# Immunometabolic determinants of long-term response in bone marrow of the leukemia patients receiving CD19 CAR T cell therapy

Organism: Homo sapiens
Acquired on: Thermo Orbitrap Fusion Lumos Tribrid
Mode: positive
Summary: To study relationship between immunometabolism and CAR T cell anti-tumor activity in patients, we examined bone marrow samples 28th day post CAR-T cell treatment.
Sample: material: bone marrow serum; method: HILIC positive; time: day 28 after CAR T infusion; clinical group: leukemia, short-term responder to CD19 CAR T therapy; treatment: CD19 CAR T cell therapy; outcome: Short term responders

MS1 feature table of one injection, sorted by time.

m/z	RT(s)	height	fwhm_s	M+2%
267.084	3	3.7e5	50	-
170.118	3	3.3e5	10	-
228.232	3	3.1e5	2	-
301.090	3	3.0e5	6	-
207.124	3	3.0e5	51	-
191.143	3	2.9e5	8	-
537.191	3	2.8e5	54	-
346.277	3	2.6e5	3	-
156.138	3	2.5e5	57	-
180.102	3	2.0e5	3	-
332.149	3	1.9e5	22	-
163.075	3	1.8e5	4	-
200.997	3	1.8e5	29	-
116.053	3	1.8e5	5	-
266.139	3	1.5e6	58	-
102.128	3	7.7e5	7	-
97.040	3	7.5e5	8	-
222.113	3	5.8e5	21	-
112.076	3	5.1e5	58	-
125.071	3	3.8e5	53	-
232.998	3	3.7e5	51	-
106.086	3	3.2e5	52	-
135.044	3	3.1e5	12	-
128.071	3	2.8e5	52	-
270.243	3	2.4e5	6	-
130.086	3	2.4e5	46	-
181.159	3	1.8e5	4	-
403.136	3	1.8e5	47	-
316.116	3	1.7e5	10	-
198.149	4	2.3e5	56	-
111.055	4	2.1e5	53	-
124.087	5	1.4e6	5	-
142.123	5	1.8e5	10	-
86.096	5	5.5e5	23	-
104.107	5	5.0e5	10	-
199.001	5	4.2e5	54	-
178.288	7	4.1e5	6	-
74.096	8	1.6e6	6	-
218.154	8	2.7e5	56	-
168.983	8	2.3e5	50	-
287.110	9	1.9e5	55	-
102.128	10	6.9e5	8	-
118.086	10	2.2e5	57	-
124.087	10	1.4e6	5	-
262.144	11	6.8e5	53	-
178.290	12	3.5e5	5	-
97.040	12	6.0e5	44	-
171.149	12	4.0e5	56	-
416.264	12	2.8e5	56	-
80.131	13	5.0e5	16	-
274.274	14	1.8e5	54	-
97.076	16	7.9e5	54	-
112.087	16	3.5e5	4	-
113.071	16	2.7e5	3	-
268.998	16	4.0e5	5	-
104.992	17	3.0e5	6	-
74.096	17	1.5e6	2	-
217.105	18	5.3e5	35	-
186.995	18	3.1e5	4	-
158.964	18	2.4e5	6	-
264.176	18	5.6e5	53	-
328.110	18	3.1e5	57	-
250.025	19	4.0e5	51	-
288.253	20	2.0e6	56	-
102.128	20	7.2e5	5	-
123.100	20	5.1e5	32	-
446.181	20	2.0e5	55	-
381.171	20	2.0e5	48	-
264.146	20	4.6e5	54	-
191.070	20	2.7e5	54	-
83.060	21	1.9e6	7	-
533.255	23	7.6e5	58	-
261.160	23	3.3e5	54	-
186.995	26	2.6e5	9	-
81.045	26	8.2e5	56	-
166.097	26	4.5e5	53	-
280.154	26	3.7e5	57	-
113.071	26	3.4e5	3	-
95.060	26	3.0e5	5	-
296.132	26	1.9e5	53	-
362.157	27	3.3e5	57	-
214.988	27	2.7e5	46	-
177.091	27	2.6e5	57	-
210.009	27	2.6e5	53	-
532.251	27	2.1e6	56	-
178.289	27	3.6e5	3	-
229.004	28	1.6e6	56	-
380.168	28	6.1e5	58	-
149.096	29	1.6e6	54	-
490.280	29	5.1e5	58	-
147.055	29	3.9e5	53	-
279.142	30	4.9e5	56	-
338.158	30	3.3e5	53	-
179.118	30	2.3e5	56	-
266.165	30	8.9e5	54	-
130.159	30	3.6e5	56	-
165.983	30	1.7e5	53	-
264.143	32	5.0e5	54	-
254.018	32	1.8e5	49	-
124.087	32	1.7e6	2	-
102.128	34	7.0e5	5	-
264.173	34	6.2e5	11	-
124.087	35	1.6e6	9	-
208.999	35	2.4e5	50	-
238.144	35	6.0e5	59	-
236.184	35	2.5e5	52	-
264.181	35	1.9e5	40	-
128.107	36	5.3e5	54	-
165.113	36	4.5e5	53	-
264.138	36	1.8e5	35	-
116.071	36	2.0e5	20	-
102.128	37	7.3e5	11	-
289.257	37	3.2e5	55	-
250.144	38	1.7e5	20	-
220.133	39	6.0e5	58	-
137.071	39	1.8e5	53	-
74.096	40	1.6e6	16	-
203.062	40	4.5e5	57	-
247.088	40	1.8e5	55	-
126.111	41	2.6e5	55	-
211.993	42	3.4e5	50	-
534.998	42	2.1e5	2	-
339.966	43	2.7e5	3	-
124.087	44	1.5e6	2	-
429.372	44	5.7e5	4	-
268.998	44	3.8e5	4	-
158.964	44	2.6e5	3	-
186.995	44	2.6e5	5	-
264.138	44	1.8e5	14	-
322.970	44	1.7e5	4	-
575.255	45	2.2e5	55	-
363.180	45	1.9e5	47	-
511.345	45	3.4e5	2	-
146.980	46	4.0e5	4	-
150.099	46	2.1e5	53	-
376.054	47	1.6e6	2	-
139.123	47	5.8e5	48	-
408.044	48	1.2e6	2	-
465.058	48	7.3e5	2	-
463.061	49	1.6e6	2	-
186.058	49	8.4e5	2	-
230.140	49	3.6e5	54	-
83.060	50	2.0e6	3	-
292.121	50	1.1e6	2	-
195.138	50	5.3e5	2	-
309.148	50	4.3e5	2	-
212.165	50	3.7e5	6	-
318.079	50	3.5e5	2	-
440.268	50	3.2e5	2	-
111.044	50	2.9e5	2	-
153.091	50	2.2e5	10	-
234.149	50	1.9e5	54	-
264.181	50	1.8e5	7	-
319.059	50	1.7e5	2	-
492.323	50	2.0e6	2	-
419.235	50	9.4e5	2	-
461.207	50	1.9e5	40	-
74.096	51	1.5e6	5	-
114.091	51	1.4e6	18	-
124.087	51	1.6e6	8	-
377.166	51	1.2e6	59	-
684.202	52	2.8e5	3	-
251.185	52	2.3e5	55	-
536.165	52	1.2e6	2	-
680.480	52	1.1e6	3	-
610.184	52	8.6e5	2	42
413.253	52	4.8e5	2	-
460.203	52	4.7e5	58	-
634.540	52	4.4e5	3	-
601.519	52	3.5e5	3	-
575.503	52	2.2e5	5	-
485.257	52	1.7e5	54	-
337.274	53	1.9e6	5	-
124.087	53	1.7e6	8	-
637.305	53	1.5e6	3	-
195.123	53	1.4e6	60	-
654.332	53	1.0e6	2	-
123.100	53	5.1e5	27	-
506.339	53	5.1e5	2	-
650.535	53	5.0e5	2	-
615.497	53	4.1e5	4	-
636.555	53	3.0e5	4	-
299.062	53	2.4e5	2	-
335.258	53	2.2e5	5	-
300.202	53	1.9e5	54	-
371.101	54	1.6e6	3	-
332.872	54	9.8e5	2	-
473.318	54	9.3e5	2	-
479.373	54	7.7e5	2	-
223.064	54	5.8e5	2	-
498.803	54	5.6e5	2	-
565.403	54	5.4e5	2	-
617.513	54	4.7e5	4	-
311.258	54	4.5e5	7	-
320.700	54	3.9e5	2	-
138.091	54	3.3e5	56	-
581.399	54	2.7e5	2	-
414.336	54	2.7e5	2	-
297.083	54	2.5e5	2	-
531.407	54	1.9e5	3	-
391.284	54	1.7e5	4	-
447.383	54	1.6e6	4	-
463.378	54	9.4e5	3	-
139.063	54	8.5e5	2	-
138.055	54	8.4e5	3	-
185.052	54	8.4e5	2	-
484.254	54	6.0e5	59	-
416.365	54	6.0e5	3	-
239.149	54	5.8e5	58	-
139.123	54	5.5e5	8	-
352.056	54	5.1e5	2	-
158.964	54	3.5e5	3	-
186.995	54	3.5e5	4	-
502.372	54	2.7e5	3	-
310.201	54	2.1e5	43	-
566.410	55	1.4e6	2	-
357.215	55	1.1e6	2	-
392.049	55	1.1e6	2	-
102.128	55	8.9e5	14	-
284.237	55	7.2e5	2	-
312.326	55	7.0e5	2	-
104.992	55	5.8e5	3	-
668.546	55	5.2e5	3	-
259.206	55	4.8e5	2	-
149.023	55	3.6e5	4	-
395.206	55	3.5e5	21	-
285.242	55	2.7e5	3	-
330.264	55	2.7e5	6	-
361.222	55	2.3e5	3	-
242.212	55	2.1e5	56	-
272.150	55	1.8e5	54	-
363.180	55	1.7e5	5	-
296.295	55	1.8e6	2	-
445.368	55	1.5e6	4	-
446.373	55	1.3e6	3	-
284.295	55	1.3e6	3	-
191.143	55	1.2e6	3	-
385.347	55	9.8e5	3	-
428.363	55	8.2e5	2	-
445.177	55	7.4e5	57	-
666.530	55	6.1e5	2	-
583.414	55	5.3e5	2	-
631.493	55	4.2e5	2	-
633.508	55	3.9e5	3	-
378.170	55	3.7e5	57	-
268.999	55	3.6e5	3	-
98.984	55	3.4e5	2	-
670.562	55	3.0e5	3	-
351.253	55	2.5e5	3	-
270.279	55	2.0e5	4	-
396.347	55	1.8e5	54	-
109.101	56	1.2e6	2	-
427.357	56	1.1e6	2	-
165.091	56	9.9e5	3	-
424.327	56	9.0e5	2	-
303.232	56	6.9e5	3	-
482.369	56	5.6e5	2	-
345.242	56	4.7e5	2	-
173.133	56	3.7e5	5	-
443.352	56	3.6e5	3	-
344.227	56	3.4e5	6	-
614.485	56	3.3e5	5	-
381.313	56	2.0e5	5	-
159.117	56	1.8e5	2	-
211.133	56	2.0e6	2	-
197.117	56	1.4e6	2	-
179.107	56	9.1e5	3	-
526.395	56	8.0e5	2	-
366.285	56	7.9e5	2	-
556.442	56	7.7e5	2	-
285.221	56	7.7e5	2	-
383.331	56	7.1e5	5	-
458.421	56	3.7e5	2	-
237.185	56	3.5e5	2	-
228.232	56	3.0e5	4	-
365.320	56	2.4e5	2	-
161.096	56	2.1e5	3	-
202.180	56	1.9e5	16	-
282.279	56	1.8e5	3	-
410.311	57	2.0e6	2	-
498.400	57	2.0e6	2	-
352.269	57	1.8e6	2	-
398.241	57	1.7e6	2	-
468.353	57	1.5e6	2	-
333.300	57	1.5e6	2	-
435.383	57	7.5e5	3	-
156.113	57	4.4e5	57	-
151.097	57	4.4e5	5	-
137.096	57	4.1e5	3	-
336.311	57	3.7e5	2	-
310.311	57	3.5e5	3	-
377.326	58	1.8e6	2	-
409.316	58	1.7e6	2	-
512.380	58	1.7e6	2	-
702.536	58	1.6e6	2	-
352.321	58	1.4e6	5	-
338.254	58	1.3e6	3	-
491.374	58	9.3e5	3	-
305.269	58	9.0e5	2	-
322.295	58	8.0e5	2	-
614.448	58	7.2e5	2	-
420.356	58	6.7e5	2	-
363.311	58	5.8e5	3	-
354.337	58	5.6e5	4	-
453.395	58	5.3e5	2	-
415.357	58	5.2e5	3	-
87.044	58	4.9e5	3	-
95.049	58	4.1e5	2	-
181.122	58	4.0e5	2	-
351.274	58	1.9e6	2	-
381.298	58	1.9e6	3	-
513.386	58	1.8e6	2	-
250.126	58	1.4e6	2	-
556.406	58	1.3e6	3	-
349.295	58	1.1e6	2	-
285.279	58	1.1e6	2	-
366.321	58	1.1e6	2	-
126.136	58	8.6e5	58	-
291.253	58	7.9e5	3	-
255.211	58	7.5e5	2	-
256.264	58	7.1e5	2	-
658.474	58	6.3e5	2	-
380.337	58	4.5e5	2	-
382.280	59	1.8e6	3	-
383.316	59	1.3e6	2	-
335.279	59	1.2e6	2	-
352.306	59	1.1e6	2	-
564.422	59	1.0e6	2	-
600.432	59	1.0e6	3	-
329.150	59	9.1e5	4	-
453.342	59	8.7e5	2	-
553.483	59	6.6e5	3	-
411.383	59	5.1e5	3	-
421.368	59	1.5e6	4	-
586.936	59	1.2e6	2	-
425.363	59	1.1e6	2	-
336.326	59	9.4e5	4	-
469.346	59	9.0e5	3	-
415.321	59	8.9e5	3	-
615.455	59	8.5e5	2	-
437.399	59	7.6e5	2	-
482.405	60	2.1e6	2	-
423.384	60	2.0e6	2	-
491.358	60	2.0e6	2	-
279.217	60	1.9e6	2	-
241.097	60	1.8e6	2	-
253.162	60	1.2e6	3	-
343.129	60	7.7e5	3	-
298.274	60	4.9e5	2	-
551.467	60	2.0e6	3	-
513.370	60	1.6e6	2	-
351.253	60	1.6e6	2	-
512.871	60	1.5e6	2	-
271.144	60	1.3e6	2	-
533.456	61	2.0e6	3	-
592.493	61	1.6e6	2	-
535.383	61	1.5e6	3	-
703.507	61	1.4e6	3	-
107.086	61	1.4e6	3	-
255.113	61	1.2e6	3	-
557.396	61	2.0e6	2	-
389.341	61	1.7e6	3	-
89.060	61	1.3e6	4	-
121.101	61	1.2e6	2	-
135.117	61	1.1e6	3	-
193.159	61	1.1e6	3	-
106.065	61	1.0e6	3	-
470.333	62	2.0e6	2	-
610.504	62	1.9e6	2	-
477.394	62	1.9e6	3	-
133.101	62	1.7e6	2	-
417.336	62	1.5e6	2	-
80.049	62	1.3e6	5	-
767.577	64	1.1e6	3	-
104.525	64	1.5e6	3	-
256.300	64	1.5e6	3	-
234.173	65	1.8e6	3	-
202.217	65	1.5e6	4	-
729.590	65	1.5e6	3	-
300.143	66	7.2e5	5	-
675.543	67	1.5e6	7	-
316.212	67	1.3e6	3	-
283.108	67	1.3e6	4	-
240.180	67	1.2e6	7	-
279.232	67	8.0e5	2	-
586.274	67	7.0e5	5	-
295.211	67	5.8e5	3	-
414.306	67	5.2e5	5	-
444.317	68	1.2e6	6	-
356.264	68	1.2e6	3	-
488.343	68	9.2e5	5	-
792.591	68	7.6e5	2	-
339.238	68	7.4e5	9	-
731.605	68	7.3e5	8	-
458.332	68	6.3e5	10	-
768.589	68	1.5e6	5	-
795.608	68	8.2e5	3	-
789.616	69	7.4e5	4	-
236.198	70	1.2e6	5	-
342.249	70	2.0e6	6	-
